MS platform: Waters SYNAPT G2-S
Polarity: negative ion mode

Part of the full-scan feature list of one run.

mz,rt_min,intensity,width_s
342.986,1.20,1.6e3,5
396.138,1.20,1.6e3,5
839.139,1.20,1.1e3,11
490.081,1.20,9.2e2,5
374.156,1.20,9.2e2,5
577.100,1.20,8.6e2,4
464.125,1.20,7.7e2,5
182.046,1.20,7.3e2,5
849.093,1.20,6.7e2,9
601.109,1.20,6.2e2,4
379.037,1.20,5.5e2,5
122.025,1.20,5.3e2,6
880.143,1.20,5.0e2,8
82.030,1.20,4.9e2,4
509.115,1.20,4.7e2,5
486.107,1.20,4.6e2,6
424.135,1.22,4.1e3,5
468.099,1.22,3.0e3,5
743.186,1.22,9.1e2,9
522.018,1.22,8.6e2,3
343.993,1.22,6.4e2,23
502.065,1.22,5.9e2,5
345.999,1.22,5.7e2,10
338.028,1.22,4.6e2,8
890.092,1.22,4.6e2,7
377.088,1.22,4.6e2,12
405.103,1.24,4.3e3,4
292.079,1.24,4.0e3,10
163.040,1.24,3.9e3,6
202.049,1.24,3.2e3,5
248.054,1.24,2.9e3,6
306.095,1.24,2.4e3,5
238.025,1.24,1.5e3,6
119.050,1.24,1.5e3,6
495.196,1.24,9.9e2,9
492.110,1.24,9.3e2,6
545.175,1.24,7.9e2,4
421.076,1.24,7.2e2,4
342.120,1.24,7.0e2,10
401.131,1.24,6.4e2,8
147.068,1.24,6.1e2,6
252.088,1.24,6.0e2,6
270.036,1.24,6.0e2,5
93.035,1.24,6.0e2,7
568.135,1.24,5.8e2,4
382.049,1.24,5.0e2,8
524.046,1.24,4.8e2,7
279.991,1.24,4.8e2,9
874.127,1.24,4.8e2,7
411.087,1.25,1.0e3,18
496.174,1.25,8.7e2,5
433.067,1.25,8.4e2,5
518.155,1.25,5.7e2,6
427.144,1.25,5.2e2,7
355.125,1.25,5.1e2,6
395.113,1.25,5.0e2,6
298.069,1.27,2.7e3,11
215.054,1.27,1.3e3,17
320.053,1.27,9.8e2,10
342.057,1.27,6.0e2,7
179.056,1.27,5.7e2,14
326.039,1.27,5.2e2,11
117.020,1.29,2.0e3,5
407.081,1.29,1.8e3,6
130.051,1.29,1.4e3,5
429.062,1.29,1.0e3,6
242.064,1.29,8.3e2,5
139.002,1.29,6.5e2,5
765.168,1.29,5.3e2,12
840.121,1.29,4.5e2,9
283.127,1.32,2.4e3,5
274.038,1.32,1.1e3,13
270.096,1.32,9.5e2,7
420.113,1.32,9.0e2,5
286.059,1.32,7.3e2,12
445.154,1.32,7.0e2,12
302.033,1.32,6.7e2,6
432.148,1.32,5.6e2,5
219.984,1.32,5.4e2,18
389.160,1.32,4.4e2,17
162.042,1.33,7.2e2,10
463.164,1.33,5.2e2,9
250.044,1.33,4.8e2,17
395.176,1.33,4.7e2,12
425.095,1.33,4.6e2,10
131.091,1.35,2.2e3,20
351.078,1.35,1.2e3,18
600.149,1.35,4.7e2,5
173.093,1.35,4.5e2,4
555.112,1.35,4.2e2,7
351.151,1.37,1.4e3,14
362.110,1.37,1.1e3,16
644.152,1.37,6.4e2,17
285.169,1.37,6.0e2,16
404.153,1.37,4.5e2,29
614.158,1.37,4.1e2,10
276.017,1.39,1.3e3,18
199.078,1.39,9.3e2,17
477.153,1.39,6.6e2,18
298.127,1.39,5.4e2,15
